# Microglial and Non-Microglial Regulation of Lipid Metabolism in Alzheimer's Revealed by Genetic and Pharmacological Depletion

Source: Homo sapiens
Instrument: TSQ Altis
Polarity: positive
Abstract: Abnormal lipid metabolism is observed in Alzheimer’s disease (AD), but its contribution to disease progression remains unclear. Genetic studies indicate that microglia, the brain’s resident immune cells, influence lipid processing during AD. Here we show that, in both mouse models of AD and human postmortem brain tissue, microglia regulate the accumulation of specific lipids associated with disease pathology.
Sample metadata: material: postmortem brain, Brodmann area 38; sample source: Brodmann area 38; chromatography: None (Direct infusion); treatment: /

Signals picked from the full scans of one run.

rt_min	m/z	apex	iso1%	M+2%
5.62	869.7	2.7e5	-	-
5.64	651.4	7.5e5	-	-
5.64	758.2	6.0e5	-	-
5.64	647.2	4.7e5	-	-
5.64	670.0	4.7e5	-	-
5.64	777.3	4.1e5	-	-
5.64	701.7	3.9e5	-	-
5.64	968.4	3.3e5	-	-
5.64	913.4	2.9e5	-	-
5.65	759.6	5.4e5	-	-
5.65	704.6	4.1e5	-	-
5.65	637.3	4.1e5	-	-
5.65	632.2	3.6e5	-	-
5.65	900.6	3.4e5	-	-
5.65	903.7	3.4e5	-	-
5.65	830.0	2.7e5	-	-
5.66	650.4	4.8e5	-	-
5.66	607.3	4.6e5	-	-
5.66	635.0	4.3e5	-	-
5.66	621.5	4.1e5	-	-
5.66	719.6	4.0e5	-	-
5.66	773.6	3.8e5	-	-
5.66	731.6	3.8e5	-	-
5.66	625.8	3.4e5	-	-
5.66	634.0	3.4e5	-	-
5.66	672.0	2.7e5	-	-
5.68	609.2	4.7e5	-	-
5.68	655.3	4.3e5	-	-
5.68	786.0	3.9e5	-	-
5.68	629.8	3.8e5	-	-
5.68	603.2	3.6e5	-	-
5.68	824.3	3.5e5	-	-
5.68	751.3	3.3e5	-	-
5.68	895.5	3.3e5	-	-
5.68	866.6	3.0e5	-	-
5.69	674.3	5.3e5	-	-
5.69	718.3	4.2e5	-	-
5.69	879.6	3.2e5	-	-
5.69	925.7	3.0e5	-	-
5.69	892.2	2.9e5	-	-
5.69	677.5	2.8e5	-	-
5.69	887.5	2.8e5	-	-
5.70	726.6	5.0e5	65	-
5.70	826.6	4.7e5	-	-
5.70	776.3	4.2e5	-	-
5.70	726.0	3.9e5	-	-
5.70	943.8	3.3e5	-	-
5.70	872.5	3.2e5	-	-
5.70	906.6	3.1e5	-	-
5.70	614.7	3.0e5	-	-
5.70	912.2	2.8e5	-	-
5.72	751.7	5.0e5	-	-
5.72	775.4	4.5e5	-	-
5.72	633.1	3.7e5	-	-
5.72	890.2	3.3e5	83	-
5.72	650.7	3.2e5	-	-
5.72	604.4	3.0e5	-	-
5.72	626.9	3.0e5	-	-
5.73	668.3	5.5e5	-	-
5.73	748.5	4.6e5	-	-
5.73	660.8	3.7e5	-	-
5.74	705.2	4.5e5	72	-
5.74	632.5	4.4e5	-	-
5.74	639.4	4.0e5	-	-
5.74	612.6	3.5e5	-	-
5.74	910.5	3.5e5	-	-
5.74	656.9	3.2e5	-	-
5.74	701.4	3.2e5	-	-
5.74	964.8	3.1e5	-	-
5.74	613.3	3.0e5	-	-
5.74	893.2	2.8e5	-	-
5.74	942.3	2.8e5	-	-
5.76	654.0	4.4e5	-	-
5.76	631.7	4.1e5	-	-
5.76	657.7	3.7e5	-	-
5.76	717.8	3.5e5	-	-
5.76	700.4	3.4e5	-	-
5.76	940.5	3.2e5	-	-
5.76	611.4	3.0e5	-	-
5.76	921.8	2.7e5	-	-
5.77	856.6	3.7e5	-	-
5.77	615.7	3.4e5	-	-
5.77	665.2	3.3e5	-	-
5.78	821.6	5.6e5	-	-
5.78	778.9	4.1e5	-	-
5.78	628.3	3.7e5	-	-
5.78	913.4	3.2e5	-	-
5.78	663.0	2.9e5	-	-
5.80	916.0	3.5e5	-	-
5.80	638.8	3.5e5	-	-
5.80	823.3	3.3e5	-	-
5.81	664.0	4.3e5	-	-
5.81	620.9	3.5e5	-	-
5.81	624.4	3.1e5	-	-
5.81	927.3	2.8e5	-	-
5.81	855.3	2.7e5	-	-
5.82	671.6	6.9e5	50	-
5.82	724.9	5.5e5	-	-
5.82	747.9	4.2e5	-	-
5.82	720.4	3.3e5	-	-
